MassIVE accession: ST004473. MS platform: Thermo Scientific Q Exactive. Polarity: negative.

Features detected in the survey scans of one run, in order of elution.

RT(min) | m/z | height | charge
17.86 | 255.233 | 3.0e5 | -
17.86 | 897.019 | 2.9e5 | -
17.87 | 673.974 | 8.4e5 | 1
17.87 | 665.986 | 8.3e5 | -
17.87 | 755.976 | 7.5e5 | -
17.87 | 742.993 | 6.7e5 | 2
17.87 | 140.798 | 5.8e5 | -
17.87 | 783.995 | 5.0e5 | -
17.87 | 829.991 | 4.4e5 | -
17.87 | 403.256 | 3.2e5 | -
17.87 | 796.476 | 3.1e5 | -
17.87 | 142.326 | 3.0e5 | -
17.87 | 693.964 | 2.7e5 | -
17.87 | 305.230 | 5.8e5 | -
17.87 | 849.459 | 4.5e5 | -
17.87 | 889.960 | 4.5e5 | -
17.87 | 612.503 | 4.2e5 | -
17.87 | 488.005 | 2.9e5 | -
17.87 | 226.028 | 2.8e5 | -
17.88 | 713.973 | 1.0e6 | -
17.88 | 896.019 | 5.0e5 | -
17.88 | 561.975 | 5.0e5 | -
17.88 | 142.323 | 3.8e5 | -
17.88 | 825.496 | 2.9e5 | -
17.88 | 803.963 | 4.6e5 | -
17.88 | 468.702 | 4.0e5 | -
17.88 | 819.936 | 3.6e5 | -
17.88 | 652.963 | 3.5e5 | -
17.88 | 794.966 | 2.9e5 | -
17.89 | 631.970 | 1.3e6 | -
17.89 | 386.781 | 9.1e5 | -
17.89 | 635.963 | 6.9e5 | -
17.89 | 606.998 | 6.3e5 | -
17.89 | 766.956 | 5.8e5 | -
17.89 | 712.963 | 5.8e5 | -
17.89 | 860.937 | 5.7e5 | -
17.89 | 877.976 | 4.7e5 | -
17.89 | 509.968 | 4.6e5 | -
17.89 | 689.947 | 4.5e5 | -
17.89 | 632.470 | 4.5e5 | -
17.89 | 673.472 | 4.3e5 | -
17.89 | 722.460 | 4.1e5 | -
17.89 | 520.972 | 3.9e5 | -
17.89 | 774.941 | 3.9e5 | -
17.89 | 726.454 | 3.8e5 | -
17.89 | 591.469 | 3.8e5 | -
17.89 | 602.949 | 3.8e5 | -
17.89 | 756.979 | 3.6e5 | -
17.89 | 841.471 | 2.9e5 | -
17.89 | 576.974 | 2.8e5 | -
17.89 | 763.462 | 2.8e5 | -
17.89 | 304.852 | 1.8e6 | 1
17.89 | 650.987 | 6.1e5 | -
17.89 | 639.957 | 5.5e5 | -
17.89 | 666.984 | 5.3e5 | -
17.89 | 714.473 | 5.1e5 | -
17.89 | 748.988 | 3.6e5 | -
17.89 | 608.941 | 3.3e5 | -
17.89 | 845.963 | 2.9e5 | -
17.89 | 549.966 | 2.8e5 | -
17.90 | 770.948 | 1.6e6 | -
17.90 | 598.955 | 1.4e6 | -
17.90 | 680.958 | 1.4e6 | -
17.90 | 852.952 | 1.3e6 | 1
17.90 | 568.986 | 1.3e6 | -
17.90 | 516.951 | 8.7e5 | -
17.90 | 934.953 | 7.8e5 | 1
17.90 | 141.235 | 6.2e5 | -
17.90 | 684.952 | 5.1e5 | -
17.90 | 626.944 | 5.0e5 | -
17.90 | 868.924 | 4.9e5 | -
17.90 | 815.945 | 4.5e5 | -
17.90 | 755.475 | 3.6e5 | -
17.90 | 402.741 | 3.5e5 | -
17.90 | 607.944 | 3.1e5 | -
17.90 | 622.973 | 3.0e5 | -
17.90 | 810.940 | 2.7e5 | -
17.90 | 848.957 | 2.6e5 | -
17.90 | 636.465 | 2.5e5 | -
17.90 | 651.938 | 2.5e5 | -
17.90 | 688.945 | 1.9e6 | -
17.90 | 486.983 | 6.7e5 | -
17.90 | 950.928 | 4.3e5 | -
17.90 | 647.944 | 4.2e5 | -
17.90 | 728.938 | 4.0e5 | -
17.90 | 958.914 | 3.7e5 | -
17.90 | 510.963 | 3.4e5 | -
17.90 | 142.975 | 3.4e5 | -
17.90 | 183.014 | 3.2e5 | -
17.90 | 729.945 | 3.1e5 | -
17.90 | 542.967 | 3.0e5 | -
17.90 | 681.459 | 2.5e5 | -
17.90 | 139.726 | 2.1e5 | -
17.91 | 127.997 | 1.1e6 | -
17.91 | 158.970 | 7.4e5 | -
17.91 | 725.953 | 4.3e5 | -
17.91 | 73.029 | 4.2e5 | -
17.91 | 100.010 | 4.1e5 | -
17.91 | 142.076 | 3.2e5 | -
17.91 | 553.960 | 2.4e5 | -
